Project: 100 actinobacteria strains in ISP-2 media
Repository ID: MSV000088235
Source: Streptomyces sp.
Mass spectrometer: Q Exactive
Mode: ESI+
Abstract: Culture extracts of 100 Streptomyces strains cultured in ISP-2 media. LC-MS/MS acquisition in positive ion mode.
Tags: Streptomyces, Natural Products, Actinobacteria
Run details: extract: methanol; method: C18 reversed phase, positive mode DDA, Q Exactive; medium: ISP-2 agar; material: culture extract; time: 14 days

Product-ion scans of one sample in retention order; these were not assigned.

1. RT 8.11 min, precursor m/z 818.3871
Ion m/z|Height
818.389|100
426.085|14
415.293|4
123.042|2
427.088|1
398.091|1
467.113|1
209.078|1
123.080|1
181.084|1
137.057|1
380.080|1
453.044|1
501.357|1
720.262|1
800.380|1

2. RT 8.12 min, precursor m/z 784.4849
Ion m/z|Height
404.103|100
380.145|66
129.102|58
405.348|39
358.098|27
155.081|14
405.107|11
128.071|11
387.337|10
381.311|8
145.097|7
784.484|7
352.150|7
362.135|7
100.076|7
381.148|6
334.140|5
406.351|5
386.093|5
364.150|4
277.252|4
656.391|3
756.412|2
423.358|2

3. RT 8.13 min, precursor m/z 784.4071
Ion m/z|Height
404.103|100
784.407|79
380.145|40
129.102|33
358.098|25
405.347|24
405.106|9
155.081|7
381.311|7
128.071|6
387.337|5
145.097|5
386.092|4
362.134|4
100.076|4
352.150|4
334.140|3
406.351|3
381.149|3
756.414|2
656.392|2
364.151|2

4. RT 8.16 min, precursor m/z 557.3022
Ion m/z|Height
394.274|100
226.086|22
395.278|16
123.042|3
427.253|3
162.022|3
426.246|2

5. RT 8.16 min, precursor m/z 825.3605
Ion m/z|Height
433.057|100
387.051|51
825.360|31
415.046|9
434.060|9
388.054|4
459.072|4
393.311|3
145.097|3
413.067|2

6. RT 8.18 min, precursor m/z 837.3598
Ion m/z|Height
433.057|100
387.051|55
837.360|25
434.060|9
415.046|8
388.055|4
405.312|3
145.097|2

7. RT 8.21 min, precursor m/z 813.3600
Ion m/z|Height
433.057|100
387.051|42
813.361|29
434.060|9
415.046|9
145.097|5
388.055|3
381.311|2

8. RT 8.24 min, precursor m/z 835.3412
Ion m/z|Height
835.342|100
455.038|17
403.292|5
387.299|3
456.042|1
817.331|1
421.303|1
123.042|1
385.283|1
409.032|1
267.120|1
789.338|1
438.035|1
818.334|1
405.310|1
381.015|1
410.041|1
437.029|1
197.079|1
209.078|1
411.049|1
269.137|1
107.085|1
181.083|1
137.057|1
388.303|1
177.089|1
195.100|1

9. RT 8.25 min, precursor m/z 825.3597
Ion m/z|Height
433.057|100
387.051|51
825.360|28
434.059|9
415.046|9
388.054|4
393.311|4
145.097|3

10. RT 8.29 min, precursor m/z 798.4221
Ion m/z|Height
404.103|100
798.423|81
358.098|26
405.106|10
395.327|7
145.097|5
386.093|5
770.428|2
100.076|2
359.101|2

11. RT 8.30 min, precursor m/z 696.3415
Ion m/z|Height
581.243|100
637.305|32
525.180|24
582.246|15
554.486|13
447.358|11
555.490|8
638.308|7
177.123|6
123.042|5
231.170|5
393.085|5
137.057|5
100.076|5
526.182|4
123.080|3
109.101|3
448.361|3
553.481|2
115.075|2
185.165|2

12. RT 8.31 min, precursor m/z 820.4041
Ion m/z|Height
820.405|100
426.085|14
417.309|4
427.088|1
380.079|1
205.103|1
467.112|1
398.090|1
444.095|1

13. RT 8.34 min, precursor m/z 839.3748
Ion m/z|Height
433.057|100
387.051|49
839.375|29
415.046|9
434.060|8
145.097|3
388.054|3
407.327|3

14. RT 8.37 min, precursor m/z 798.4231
Ion m/z|Height
404.103|100
798.423|74
358.098|23
433.057|11
405.107|9
387.052|6
145.097|6
395.328|5
386.093|4
123.042|4
100.076|2
123.080|2
171.077|2
770.430|2
181.084|2
137.057|2

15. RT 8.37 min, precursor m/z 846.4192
Ion m/z|Height
846.420|100
426.085|10
443.324|4
123.042|3
123.080|2
137.057|2
380.080|1
267.121|1
209.078|1
111.080|1
197.078|1
828.408|1
181.083|1
255.120|1
392.248|1
311.144|1
398.089|1
193.932|1
461.370|1
195.099|1
420.094|1

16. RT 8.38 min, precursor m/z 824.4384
Ion m/z|Height
404.103|100
824.438|81
358.098|27
405.106|7
421.342|7
145.097|5
386.093|4
431.061|3
796.443|3

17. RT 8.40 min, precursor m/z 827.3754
Ion m/z|Height
433.057|100
387.051|48
827.376|31
415.046|10
434.060|9
388.054|4
395.327|4
145.097|3

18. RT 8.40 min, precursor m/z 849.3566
Ion m/z|Height
849.358|100
455.039|17
417.309|4
401.314|3
831.348|2
399.298|1
456.042|1
435.319|1
803.355|1
411.048|1
419.325|1
734.298|1
366.028|1
409.033|1
418.312|1
496.066|1
410.040|1
438.036|1
392.031|1

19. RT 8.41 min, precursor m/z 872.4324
Ion m/z|Height
827.376|100
433.057|85
387.051|35
828.379|21
415.046|15
434.060|7
395.327|5
388.054|3
799.383|3
145.097|2

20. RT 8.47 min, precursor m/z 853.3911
Ion m/z|Height
433.057|100
387.051|50
853.391|31
415.046|10
434.060|9
388.054|4
421.342|4
145.097|3

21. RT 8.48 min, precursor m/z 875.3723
Ion m/z|Height
875.373|100
455.038|17
834.421|5
443.325|4
283.019|4
427.330|3
123.042|2
857.365|2
425.315|2
355.037|1
851.782|1
121.863|1
684.830|1
404.652|1
193.926|1
184.027|1

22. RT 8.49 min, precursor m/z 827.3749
Ion m/z|Height
433.057|100
387.051|47
827.376|31
434.059|10
415.047|9
388.053|4
145.097|4
395.327|3
123.042|2
799.383|2

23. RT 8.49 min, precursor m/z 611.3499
Ion m/z|Height
226.086|100
448.321|33
449.326|11
266.118|11
227.090|9
214.086|8
252.102|8
420.327|6
109.101|3
162.022|3
123.117|3
481.300|3
350.212|3
240.103|2
130.050|2
447.312|2
258.059|2

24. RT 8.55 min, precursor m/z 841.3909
Ion m/z|Height
433.057|100
387.051|53
841.392|34
415.046|10
434.060|7
409.342|4
388.054|3
145.097|3

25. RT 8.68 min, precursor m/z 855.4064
Ion m/z|Height
433.057|100
387.051|49
855.407|34
415.046|10
434.060|9
145.097|4
423.359|4
388.054|3

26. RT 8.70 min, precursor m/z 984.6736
Ion m/z|Height
381.275|100
560.370|85
360.228|58
413.301|56
659.438|50
261.160|30
480.343|29
494.359|23
247.144|22
528.343|20
712.502|20
315.206|19
185.165|18
428.291|17
966.669|17
213.160|17
580.431|16
772.519|14
120.081|14
429.249|14
473.311|14
627.411|13
416.254|13
740.493|13
548.406|13
641.427|13
826.572|12
647.474|11
561.373|11
593.426|11
727.501|11
330.181|11
661.491|10
853.578|10
219.149|10
754.507|10

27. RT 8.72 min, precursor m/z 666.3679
Ion m/z|Height
621.311|100
509.185|27
622.313|16
565.248|12
335.177|9
279.114|6
223.052|3
271.205|3
453.124|3
433.151|3
621.387|3
510.563|2
175.112|2
625.082|2
212.962|2
104.899|2
427.687|2
234.903|2

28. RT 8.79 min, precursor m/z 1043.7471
Ion m/z|Height
560.370|100
381.275|76
374.244|53
673.454|52
413.301|46
261.160|32
980.674|29
494.359|25
641.427|25
786.538|24
473.313|24
727.501|24
853.578|21
528.342|20
661.488|19
480.343|19
754.512|18
772.518|16
740.494|15
966.659|13
329.280|13
840.580|13
120.081|12
233.164|12
885.601|12
329.221|12
593.426|12
442.308|11
541.377|11
674.455|11
430.270|11
330.181|11
867.596|11
812.593|10
301.227|10
580.432|10

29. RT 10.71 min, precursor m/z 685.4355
Ion m/z|Height
685.436|100
123.042|29
164.008|24
545.455|23
523.471|18
209.079|10
137.058|8
120.966|8
375.356|7
181.083|7
253.015|7
544.138|7
239.124|6
397.369|6
662.003|6
469.036|6
241.948|6
666.827|6
253.105|6
341.156|6
255.120|5
583.227|5
338.247|5
329.771|5

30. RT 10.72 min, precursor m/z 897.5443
Ion m/z|Height
286.990|100
897.544|41
305.001|5
328.017|3
287.994|3
437.203|3
268.979|2
599.257|2

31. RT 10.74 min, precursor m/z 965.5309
Ion m/z|Height
897.544|100
286.990|99
898.547|19
308.972|11
226.951|9
328.016|4
287.994|3
305.001|3
268.980|3
437.204|2
240.967|2
